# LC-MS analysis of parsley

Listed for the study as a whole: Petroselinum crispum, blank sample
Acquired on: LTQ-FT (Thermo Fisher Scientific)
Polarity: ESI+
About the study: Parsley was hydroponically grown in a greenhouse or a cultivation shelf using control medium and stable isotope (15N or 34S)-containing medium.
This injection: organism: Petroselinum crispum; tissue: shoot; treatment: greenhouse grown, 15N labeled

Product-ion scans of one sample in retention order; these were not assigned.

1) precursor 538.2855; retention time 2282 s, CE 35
209.1682 <481>
226.9869 <518>
230.2120 <70>
294.7060 <80>
319.0137 <198>
323.1480 <74>
331.1379 <94>
341.0880 <269>
362.2944 <96>
369.8779 <79>
376.1992 <124>
377.2713 <383>
388.9645 <245>
406.3341 <94>
442.3349 <141>
449.2227 <174>
453.3875 <71>
466.1136 <90>
467.1706 <108>
479.3568 <79>
485.1177 <112>
495.3096 <999>
502.2392 <108>
504.6059 <90>
507.1157 <83>
511.3082 <151>
520.2038 <688>
521.1830 <275>

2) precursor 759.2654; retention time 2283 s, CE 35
229.2588 <214>
249.1056 <259>
259.0101 <179>
281.1752 <232>
287.1831 <196>
289.2937 <326>
323.3902 <187>
325.3247 <188>
342.3445 <152>
367.2254 <196>
403.2972 <193>
483.1046 <621>
489.1872 <186>
504.1409 <158>
579.2020 <248>
583.4451 <501>
597.2915 <645>
627.4197 <329>
629.0728 <161>
668.6016 <282>
679.6364 <125>
685.6028 <214>
687.1966 <125>
702.2054 <229>
712.9733 <230>
715.3407 <557>
723.1258 <415>
741.3287 <999>

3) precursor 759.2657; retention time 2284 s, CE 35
265.0431 <187>
268.9593 <132>
287.0127 <451>
288.1457 <566>
289.2326 <413>
342.2145 <148>
412.1838 <255>
428.8126 <197>
429.8519 <213>
463.9626 <162>
465.4038 <181>
474.9515 <156>
479.8525 <188>
487.5039 <170>
502.9323 <146>
510.9897 <602>
513.2051 <185>
537.4139 <132>
539.3652 <156>
542.7149 <195>
582.3619 <188>
583.1515 <580>
597.3488 <999>
671.8309 <132>
715.0825 <173>
725.6520 <150>
727.3628 <211>
741.4178 <833>

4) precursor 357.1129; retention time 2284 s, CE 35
106.0101 <34>
136.9406 <147>
137.9292 <34>
156.9925 <29>
161.1038 <29>
181.1586 <44>
194.8696 <154>
201.2136 <27>
203.1829 <58>
212.7960 <37>
225.2048 <24>
235.1871 <46>
241.0136 <20>
253.2530 <49>
256.1844 <58>
266.9677 <60>
294.1015 <63>
296.3372 <212>
297.3033 <29>
311.3782 <36>
312.0748 <74>
314.1323 <29>
321.0386 <109>
326.7689 <44>
329.2585 <234>
339.3006 <999>
342.1900 <59>
355.2409 <63>

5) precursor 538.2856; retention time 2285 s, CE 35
191.1675 <505>
209.1028 <209>
227.0947 <253>
281.3300 <61>
294.7582 <106>
306.2886 <102>
333.2924 <77>
352.9528 <90>
372.0806 <187>
376.3468 <98>
377.3568 <772>
394.7944 <64>
398.1402 <99>
406.3078 <86>
418.1814 <235>
419.2420 <304>
431.3099 <62>
441.2409 <71>
449.3386 <90>
466.7112 <80>
479.3976 <596>
484.1908 <119>
491.2134 <91>
495.2921 <999>
503.4946 <200>
519.4703 <143>
520.2045 <557>
521.1119 <839>

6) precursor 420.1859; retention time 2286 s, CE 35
127.0068 <27>
132.9326 <58>
145.0838 <21>
149.9801 <58>
160.8571 <17>
169.0106 <15>
175.0640 <18>
205.0871 <47>
217.0608 <19>
223.0271 <523>
228.9233 <11>
235.1378 <25>
239.9417 <30>
240.7297 <268>
252.7788 <86>
270.7140 <232>
276.8206 <52>
288.0953 <75>
294.2957 <190>
294.9887 <999>
401.7772 <91>
402.7301 <260>

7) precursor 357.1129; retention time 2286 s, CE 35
136.9861 <130>
165.0168 <22>
166.9236 <35>
180.8931 <29>
195.0594 <54>
197.9301 <32>
199.2178 <24>
202.9633 <57>
215.0697 <47>
226.9424 <39>
236.8944 <32>
273.1040 <33>
277.2455 <22>
283.1483 <27>
283.8945 <43>
285.2879 <63>
293.2224 <30>
296.1935 <79>
297.2106 <82>
311.2494 <39>
312.3533 <41>
315.0294 <29>
316.1016 <22>
321.3546 <36>
325.3758 <36>
329.0416 <63>
338.4211 <807>
339.1383 <999>

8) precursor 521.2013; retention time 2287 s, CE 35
161.0279 <63>
163.0392 <43>
177.0697 <20>
191.2207 <20>
195.1985 <68>
235.2619 <32>
254.0917 <31>
255.2576 <40>
279.0752 <29>
291.2426 <22>
309.2978 <34>
311.0858 <30>
323.0903 <71>
329.1992 <46>
341.1635 <999>
342.2424 <417>
359.2503 <51>
371.2173 <38>
372.3559 <24>
434.6823 <23>
439.2050 <54>
440.1131 <118>
457.8620 <24>
477.4768 <22>
485.1480 <29>
502.3708 <33>
503.3377 <127>
512.0801 <69>

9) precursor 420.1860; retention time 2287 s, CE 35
127.0125 <20>
132.9955 <41>
144.9547 <23>
150.0921 <56>
174.9969 <27>
204.8752 <50>
216.9613 <17>
222.9845 <505>
235.1572 <28>
239.1393 <11>
241.0320 <138>
252.7174 <99>
257.7521 <61>
258.8025 <579>
270.1809 <45>
270.9242 <216>
277.0586 <46>
288.1061 <82>
294.3124 <274>
295.0552 <999>
401.2423 <42>
402.3021 <240>
402.9894 <111>

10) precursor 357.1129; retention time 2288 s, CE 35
136.8735 <26>
147.1689 <57>
153.1290 <15>
181.0965 <42>
184.0589 <31>
195.0922 <95>
203.2253 <121>
211.2248 <29>
213.0762 <71>
225.0418 <36>
227.2814 <15>
234.9346 <40>
285.3134 <31>
293.2182 <31>
294.9753 <67>
301.1681 <44>
310.9486 <193>
314.2737 <17>
321.1474 <39>
326.3909 <42>
328.3642 <192>
329.2053 <61>
339.3095 <999>
342.1629 <55>

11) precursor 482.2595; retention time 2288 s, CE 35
152.9213 <98>
171.2217 <67>
195.1239 <62>
204.1619 <97>
205.0262 <96>
260.2281 <589>
261.3155 <367>
274.9388 <76>
276.1996 <543>
277.2331 <684>
280.1855 <83>
285.0429 <101>
294.7369 <76>
303.3305 <214>
305.2304 <80>
314.8221 <71>
319.1174 <65>
320.0646 <160>
332.8779 <507>
368.1412 <56>
418.8479 <59>
422.3891 <73>
423.3756 <695>
424.2854 <479>
438.3631 <86>
446.0541 <65>
464.4828 <999>
473.1111 <116>

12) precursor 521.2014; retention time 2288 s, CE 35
160.9795 <49>
163.0557 <54>
187.0056 <19>
195.1987 <44>
217.0492 <19>
253.1291 <30>
255.1035 <46>
273.1153 <54>
311.2733 <104>
313.1640 <20>
315.1683 <21>
322.9730 <117>
324.9941 <18>
341.1554 <999>
342.2224 <444>
353.0801 <26>
354.0563 <43>
358.8201 <96>
359.4261 <38>
371.2781 <30>
381.1854 <22>
438.5167 <36>
439.3880 <27>
440.1755 <64>
451.3621 <22>
477.1407 <32>
485.0930 <45>
503.1579 <190>

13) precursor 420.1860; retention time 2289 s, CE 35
127.0236 <12>
133.0116 <63>
145.0164 <33>
150.0966 <23>
187.1113 <23>
205.1184 <54>
217.0186 <16>
223.0429 <476>
234.9649 <27>
240.1381 <32>
240.8602 <170>
242.2881 <17>
252.8593 <67>
258.1721 <148>
258.9427 <363>
277.0040 <48>
287.9872 <92>
290.0475 <11>
293.3286 <19>
294.8988 <999>
327.1981 <11>
401.2424 <43>
401.9423 <49>
402.6570 <202>
404.3823 <11>

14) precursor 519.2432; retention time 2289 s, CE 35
189.0338 <57>
216.9515 <29>
229.0981 <32>
239.1492 <65>
246.8712 <94>
253.1020 <999>
254.1087 <992>
270.9416 <104>
306.8709 <209>
321.1435 <41>
339.3046 <43>
343.2310 <34>
357.3215 <75>
367.0371 <34>
386.9883 <68>
389.1738 <30>
397.1458 <38>
420.1049 <27>
429.3478 <24>
452.5510 <31>
453.2800 <24>
457.2350 <34>
465.1312 <55>
473.5294 <28>
474.5501 <35>
483.4058 <66>
489.5565 <55>
501.2096 <442>

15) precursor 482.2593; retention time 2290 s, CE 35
146.9704 <55>
152.9358 <115>
153.9791 <55>
189.2393 <109>
203.9816 <183>
205.0397 <160>
239.1145 <56>
249.0872 <66>
256.8775 <69>
260.3239 <452>
261.2541 <272>
275.1040 <78>
276.2055 <331>
277.2310 <488>
302.2626 <63>
303.0265 <188>
320.1040 <89>
332.6755 <285>
423.3872 <101>
424.3448 <618>
425.3044 <99>
426.2532 <49>
433.3549 <89>
446.4395 <189>
447.2376 <56>
464.3349 <999>
465.1350 <132>
473.4251 <124>

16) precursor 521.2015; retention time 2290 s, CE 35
161.0156 <89>
163.0840 <45>
179.1053 <18>
195.0632 <84>
217.1248 <18>
253.2107 <68>
254.1115 <19>
255.2068 <31>
256.1711 <20>
273.1611 <34>
279.1537 <28>
311.1325 <86>
323.2784 <89>
329.2643 <28>
341.0955 <999>
342.2502 <313>
358.3863 <32>
359.2745 <36>
371.2019 <59>
389.2449 <29>
396.3317 <21>
396.9588 <21>
439.0662 <69>
440.1508 <28>
461.2967 <22>
485.2042 <39>
502.1490 <26>
503.0862 <181>

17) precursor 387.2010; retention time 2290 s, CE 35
131.1617 <75>
163.0581 <59>
167.0332 <999>
198.2009 <59>
203.1944 <92>
210.9311 <295>
225.1755 <111>
230.9995 <67>
267.2299 <148>
275.2204 <148>
293.2162 <69>
301.1912 <136>
306.9069 <153>
312.3324 <74>
323.3128 <209>
325.1050 <245>
327.2132 <135>
329.2284 <241>
339.1536 <241>
341.4065 <610>
343.3181 <892>
345.0701 <59>
355.2371 <116>
359.3587 <70>
360.2348 <81>
363.3656 <59>
369.2853 <454>
385.1618 <118>

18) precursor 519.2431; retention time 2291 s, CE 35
181.2121 <28>
207.0119 <23>
239.1018 <56>
240.2777 <28>
241.2115 <16>
253.1730 <999>
254.0957 <827>
265.1221 <21>
271.0983 <181>
306.8057 <139>
317.7298 <29>
321.1664 <38>
335.8056 <34>
357.0673 <62>
379.4106 <20>
387.3717 <47>
397.4291 <22>
428.8946 <19>
431.0370 <17>
453.3064 <57>
459.3190 <84>
461.3408 <23>
465.1842 <33>
468.8671 <18>
473.1807 <61>
475.1783 <22>
483.2506 <61>
501.2185 <360>

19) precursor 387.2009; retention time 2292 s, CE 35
116.8594 <32>
119.9539 <25>
167.0767 <999>
180.7917 <27>
193.0448 <155>
210.9736 <402>
225.0124 <340>
233.1791 <45>
248.9028 <32>
265.1705 <43>
275.2503 <39>
277.3277 <48>
307.0856 <70>
313.1469 <34>
314.3522 <649>
315.2383 <70>
316.2560 <120>
323.0939 <118>
327.3625 <107>
341.7620 <86>
343.1008 <158>
350.9983 <86>
354.9193 <25>
356.2791 <47>
359.2917 <34>
369.4131 <108>
372.1911 <47>

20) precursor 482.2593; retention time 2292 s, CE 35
205.1075 <109>
249.1061 <82>
260.2147 <672>
261.1214 <402>
267.1955 <186>
275.1031 <107>
276.1731 <696>
277.0306 <522>
279.0658 <227>
284.9994 <100>
296.9965 <126>
302.1665 <83>
303.1781 <168>
315.1996 <210>
319.0821 <86>
320.1968 <192>
332.0131 <176>
332.8262 <219>
350.2420 <116>
418.6909 <210>
423.3902 <204>
424.2922 <265>
445.3202 <117>
446.7428 <240>
447.3938 <188>
463.4630 <178>
464.4845 <999>
465.4693 <152>

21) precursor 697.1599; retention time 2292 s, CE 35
231.0063 <19>
287.0987 <999>
288.0118 <741>
289.0641 <660>
328.9557 <55>
330.2224 <62>
331.1541 <60>
395.1533 <14>
396.0941 <16>
397.1308 <33>
431.1751 <14>
432.2506 <18>
433.0667 <17>
449.1706 <347>
450.2311 <420>
451.0909 <539>
492.2064 <11>
493.2316 <13>
501.1214 <24>
517.2271 <12>
518.1232 <18>
519.1317 <130>
534.9870 <69>
536.2318 <130>
537.1884 <246>
680.8772 <16>

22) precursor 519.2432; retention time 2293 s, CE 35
188.9126 <46>
197.0351 <14>
234.8343 <31>
239.0737 <34>
239.9430 <19>
246.9109 <50>
253.0656 <692>
254.1743 <999>
267.2579 <37>
271.1481 <139>
306.8250 <88>
313.2830 <13>
320.9163 <21>
323.1705 <24>
339.3449 <42>
350.8898 <13>
367.1695 <22>
387.2479 <17>
397.2153 <13>
431.3461 <15>
433.0216 <26>
439.7058 <22>
459.1778 <30>
475.4332 <21>
476.1046 <13>
489.2764 <13>
501.1207 <200>
502.1265 <34>

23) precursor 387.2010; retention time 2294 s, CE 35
167.0264 <762>
185.8099 <69>
193.0394 <199>
197.1273 <58>
207.1218 <79>
210.8804 <394>
223.1688 <33>
224.7699 <87>
258.9960 <41>
271.0930 <37>
286.8741 <54>
301.3243 <33>
307.1744 <102>
309.2780 <76>
311.3615 <53>
314.3749 <757>
323.0872 <53>
326.3972 <147>
329.2504 <113>
340.3339 <999>
343.1838 <210>
346.0224 <49>
351.4192 <82>
354.3050 <62>
355.2546 <35>
357.1841 <29>
358.2890 <43>
369.2664 <460>

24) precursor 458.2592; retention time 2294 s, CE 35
145.0738 <122>
205.0490 <75>
220.2490 <120>
245.1233 <104>
257.0030 <58>
263.1960 <97>
279.1976 <274>
282.2554 <55>
288.9575 <61>
296.2002 <169>
297.1222 <79>
307.1411 <83>
308.1230 <114>
309.0999 <55>
326.0241 <55>
339.1151 <52>
339.9459 <56>
377.0350 <85>
392.3863 <61>
401.2064 <93>
404.2759 <52>
414.3195 <163>
415.3751 <53>
422.2897 <334>
427.1463 <62>
428.2110 <132>
440.3604 <999>
441.2506 <152>

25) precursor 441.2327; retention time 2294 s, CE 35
141.0276 <63>
151.0651 <42>
156.9477 <77>
162.9176 <54>
175.1062 <332>
188.9804 <45>
195.1842 <47>
205.1499 <54>
261.2962 <83>
277.2902 <48>
279.0150 <143>
296.8466 <94>
304.1651 <42>
308.8116 <81>
319.1630 <313>
367.2483 <54>
369.3228 <64>
375.3537 <126>
377.3035 <48>
387.1602 <84>
395.2817 <55>
397.1551 <101>
401.2174 <57>
405.3224 <94>
409.2746 <44>
413.3745 <74>
423.1586 <999>
432.3308 <77>

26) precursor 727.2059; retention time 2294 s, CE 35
271.0264 <532>
317.1908 <337>
359.1298 <13>
433.0724 <999>
479.1161 <383>
547.2519 <24>
565.0594 <153>
595.0484 <799>
709.0427 <10>

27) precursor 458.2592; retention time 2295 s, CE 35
146.9606 <225>
162.9202 <116>
171.1657 <81>
200.7902 <130>
206.0684 <73>
239.0745 <72>
277.0287 <72>
279.2119 <94>
288.9767 <140>
296.3033 <164>
303.2206 <66>
308.2661 <190>
309.0895 <99>
326.1481 <140>
338.2624 <76>
367.0845 <89>
377.1682 <97>
384.0659 <114>
392.2914 <562>
396.3353 <80>
398.7043 <123>
413.4494 <102>
414.2532 <440>
422.3969 <140>
424.4522 <98>
428.2775 <97>
440.2475 <924>
441.2786 <999>

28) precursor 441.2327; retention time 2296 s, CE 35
146.9086 <77>
163.0651 <57>
175.1695 <396>
194.9799 <48>
232.9894 <52>
245.0226 <42>
260.8123 <37>
263.0757 <98>
276.8839 <48>
291.1296 <83>
309.1536 <101>
313.2389 <36>
319.1495 <202>
321.1429 <92>
333.2217 <50>
362.9848 <52>
366.3818 <44>
367.8443 <70>
375.1127 <146>
383.3674 <48>
395.2631 <113>
397.1455 <212>
405.2303 <76>
410.3959 <42>
413.4768 <48>
423.2077 <999>
426.3794 <56>
432.2014 <108>

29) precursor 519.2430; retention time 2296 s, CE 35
151.0599 <23>
161.0363 <16>
177.0482 <42>
191.0828 <44>
195.1202 <110>
234.9810 <50>
239.2064 <14>
253.1870 <73>
254.3085 <21>
255.1386 <67>
271.2950 <22>
271.9909 <19>
297.1433 <39>
341.2386 <999>
352.9474 <94>
356.7151 <21>
358.2419 <12>
371.2274 <160>
381.0977 <33>
387.9972 <23>
439.0069 <36>
441.1913 <16>
460.4807 <13>
461.1898 <13>
485.1175 <14>
502.1159 <54>
503.3698 <12>
510.8416 <16>

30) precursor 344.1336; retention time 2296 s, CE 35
146.9713 <391>
165.0659 <508>
180.2183 <110>
182.0450 <55>
184.1237 <47>
187.0679 <37>
193.0665 <21>
239.1111 <30>
240.2014 <84>
244.9713 <35>
253.1220 <40>
268.1234 <39>
273.0789 <50>
281.1805 <147>
284.1479 <50>
285.1199 <44>
290.1133 <27>
298.1278 <40>
301.1662 <131>
302.3461 <52>
307.1761 <41>
307.8875 <21>
309.2433 <43>
314.3690 <67>
325.3424 <400>
326.3071 <999>
327.1807 <145>
329.2712 <43>

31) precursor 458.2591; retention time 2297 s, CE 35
144.8560 <100>
177.2044 <88>
205.1158 <74>
227.2152 <77>
277.1321 <85>
279.0958 <78>
280.1586 <75>
287.0002 <108>
292.0895 <67>
297.1225 <75>
306.7542 <231>
308.3346 <477>
308.9861 <115>
323.2659 <115>
325.8958 <99>
339.7935 <157>
363.4208 <128>
367.9063 <143>
375.2591 <174>
377.1905 <122>
404.1261 <176>
414.2630 <155>
415.1227 <67>
422.2569 <148>
430.2600 <92>
440.2294 <600>
441.0179 <999>
449.0348 <133>

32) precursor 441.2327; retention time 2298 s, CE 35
141.0894 <68>
157.1370 <103>
175.1482 <378>
203.0473 <118>
240.0641 <63>
257.0887 <54>
279.3044 <181>
293.1496 <52>
296.7206 <43>
301.1448 <113>
308.9340 <203>
314.3865 <57>
317.3637 <52>
319.2205 <288>
321.2514 <63>
333.1230 <41>
375.1164 <103>
375.8138 <143>
379.0255 <48>
387.1101 <51>
395.0966 <75>
396.3354 <80>
399.9650 <44>
404.8287 <44>
407.9680 <54>
413.3041 <86>
423.3073 <999>
432.3843 <132>

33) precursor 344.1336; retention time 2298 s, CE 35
102.0795 <155>
105.9934 <52>
112.0792 <97>
117.0923 <46>
118.9855 <72>
147.0933 <329>
154.0860 <88>
165.0217 <937>
172.0375 <52>
179.9965 <104>
182.1921 <82>
219.0243 <171>
241.2046 <97>
242.8654 <126>
246.1848 <66>
260.7235 <62>
263.1427 <43>
271.1576 <94>
282.1586 <118>
297.0765 <49>
300.2164 <80>
301.2637 <46>
301.9524 <198>
303.2422 <65>
309.1092 <62>
313.9928 <123>
314.7975 <406>
325.3916 <999>

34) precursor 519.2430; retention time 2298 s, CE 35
151.0721 <15>
160.9196 <58>
177.1096 <44>
191.0426 <24>
195.1416 <119>
234.8639 <22>
253.1656 <106>
254.2443 <46>
255.2660 <46>
271.0947 <33>
271.9706 <47>
296.9867 <35>
320.9495 <21>
322.8878 <24>
325.0008 <19>
338.9803 <19>
341.1116 <999>
353.0664 <76>
371.2325 <386>
388.1181 <35>
397.2433 <17>
439.3107 <34>
448.9741 <23>
459.7799 <21>
466.8257 <20>
484.3192 <27>
502.1163 <43>
503.2358 <32>

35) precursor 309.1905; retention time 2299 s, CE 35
109.0593 <38>
129.0414 <57>
135.0319 <54>
142.8717 <84>
146.9853 <248>
164.9902 <211>
167.0100 <30>
178.9489 <72>
185.1820 <54>
186.7876 <68>
193.0975 <72>
195.2521 <35>
201.2223 <57>
221.1074 <59>
222.2829 <44>
237.2799 <190>
247.1113 <49>
248.2034 <47>
253.0258 <84>
263.1084 <129>
264.0890 <85>
266.0190 <87>
273.1656 <82>
279.2187 <50>
281.1765 <267>
281.9952 <60>
291.1718 <999>
294.1054 <50>

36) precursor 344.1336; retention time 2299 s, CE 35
146.9328 <146>
163.0237 <20>
164.9964 <999>
180.1033 <31>
182.0843 <13>
281.1206 <20>
285.9837 <11>
297.2324 <14>
298.2022 <18>
308.9510 <99>
314.3245 <11>
324.3488 <18>
326.1732 <284>
326.7931 <917>
335.2613 <19>

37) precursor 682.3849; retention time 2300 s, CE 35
221.0750 <12>
265.0016 <14>
309.2263 <12>
353.0966 <18>
397.1882 <17>
415.3021 <22>
459.3038 <26>
503.2081 <999>

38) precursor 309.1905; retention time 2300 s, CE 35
97.0461 <42>
111.0931 <80>
133.1696 <75>
137.1441 <213>
140.9505 <90>
146.8694 <90>
165.1863 <178>
175.2217 <56>
182.9877 <51>
192.7682 <87>
205.1312 <61>
207.2218 <71>
225.2251 <48>
227.2028 <77>
228.8723 <43>
231.0159 <40>
245.0196 <48>
249.0342 <95>
260.9756 <49>
263.2441 <341>
265.0786 <133>
266.2590 <75>
273.2974 <95>
276.9459 <137>
279.2136 <59>
281.2329 <133>
291.1607 <999>
294.2628 <408>

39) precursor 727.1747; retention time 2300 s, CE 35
271.0526 <356>
302.2048 <27>
317.1093 <999>
359.2477 <37>
383.1563 <12>
385.2593 <11>
425.1987 <16>
433.0764 <599>
461.0458 <14>
479.0231 <963>
547.1702 <60>
565.0471 <272>
595.0825 <475>
708.7343 <18>

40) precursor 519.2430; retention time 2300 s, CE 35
150.9903 <25>
161.0258 <104>
191.0734 <63>
195.1448 <86>
220.9678 <21>
253.0092 <90>
254.1839 <51>
255.1469 <42>
263.1182 <19>
271.0644 <38>
272.1280 <68>
279.1241 <17>
297.1682 <34>
320.9473 <19>
324.9235 <39>
327.7991 <20>
335.1529 <18>
341.2410 <999>
352.8520 <134>
357.0191 <35>
371.2203 <723>
386.9827 <17>
457.1749 <20>
460.7141 <36>
465.9786 <21>
501.3833 <21>
502.3504 <47>
503.2432 <25>

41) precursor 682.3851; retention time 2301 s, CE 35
221.0709 <12>
265.0049 <13>
309.1447 <19>
353.1527 <11>
397.3458 <13>
415.3221 <21>
459.3438 <23>
485.2143 <15>
503.2305 <999>

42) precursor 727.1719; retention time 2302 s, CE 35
271.0929 <219>
285.1218 <12>
302.1639 <20>
317.1117 <999>
359.2208 <54>
383.2468 <10>
425.1021 <12>
433.1442 <377>
461.1067 <16>
479.0831 <967>
547.1703 <56>
565.0688 <249>
595.0800 <286>

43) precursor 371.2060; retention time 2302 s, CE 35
132.9160 <337>
136.8649 <155>
173.0965 <68>
176.7837 <309>
191.1670 <96>
203.0893 <755>
204.8393 <66>
209.1516 <375>
212.9971 <137>
221.0744 <102>
230.9562 <73>
239.1061 <48>
257.1371 <36>
265.1055 <71>
273.2948 <84>
277.3078 <38>
293.3251 <84>
297.1953 <58>
299.1694 <116>
305.2825 <55>
309.0507 <91>
324.7176 <87>
327.4022 <137>
339.3045 <38>
343.2539 <129>
351.0773 <36>
353.2407 <999>
356.0503 <51>

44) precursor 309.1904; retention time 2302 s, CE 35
108.9816 <43>
129.0201 <26>
130.8930 <24>
133.0699 <76>
135.0311 <64>
146.9400 <290>
160.9260 <62>
165.0020 <198>
174.9871 <77>
188.9210 <27>
191.1318 <57>
193.0739 <85>
204.1702 <28>
205.1165 <73>
213.1295 <74>
217.2197 <29>
221.2472 <36>
235.1754 <67>
243.2208 <32>
245.2325 <48>
250.1829 <74>
261.2952 <41>
273.0697 <100>
277.0877 <101>
281.2004 <353>
291.2108 <999>
294.0457 <124>
307.0990 <24>

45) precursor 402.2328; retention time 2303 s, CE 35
367.1953 <22>
385.1407 <999>

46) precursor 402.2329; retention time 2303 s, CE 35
367.1175 <27>
385.0827 <999>

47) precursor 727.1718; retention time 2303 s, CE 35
271.0891 <85>
302.0839 <22>
317.1084 <999>
359.1684 <67>
383.1731 <13>
425.1857 <10>
433.2275 <147>
461.2189 <14>
479.0887 <834>
547.1684 <67>
565.0280 <196>
595.1558 <95>

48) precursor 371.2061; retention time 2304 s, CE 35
119.0466 <90>
133.1129 <252>
177.1026 <355>
191.2475 <158>
202.9987 <688>
209.0622 <653>
215.1301 <90>
224.9301 <394>
247.0191 <129>
257.1749 <91>
258.0762 <171>
264.9286 <237>
280.2076 <122>
287.2466 <119>
301.1740 <88>
309.1396 <105>
320.9254 <101>
327.1452 <267>
327.8182 <87>
329.2072 <69>
339.2737 <137>
342.3635 <95>
343.3085 <68>
344.0099 <119>
348.3374 <97>
352.7183 <999>
355.1572 <73>
355.7856 <143>

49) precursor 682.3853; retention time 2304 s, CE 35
221.1077 <11>
265.0213 <19>
309.0745 <22>
353.1434 <15>
397.0897 <15>
415.2848 <21>
459.2894 <26>
503.2808 <999>
611.1815 <12>
664.0475 <11>

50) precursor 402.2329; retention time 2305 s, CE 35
367.1290 <21>
385.1458 <999>

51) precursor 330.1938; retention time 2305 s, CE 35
105.9966 <999>
125.0818 <139>
136.1159 <60>
136.8854 <37>
147.0210 <72>
152.0030 <53>
165.9854 <68>
168.0383 <79>
205.0876 <56>
211.8027 <55>
213.1483 <75>
215.9902 <37>
229.9041 <160>
234.0974 <45>
239.1028 <37>
240.2816 <127>
244.1419 <41>
248.1767 <68>
257.2390 <45>
270.1772 <354>
272.3145 <53>
284.3164 <506>
284.9742 <62>
289.0876 <56>
294.1442 <167>
298.1755 <84>
316.2569 <72>
321.3700 <324>
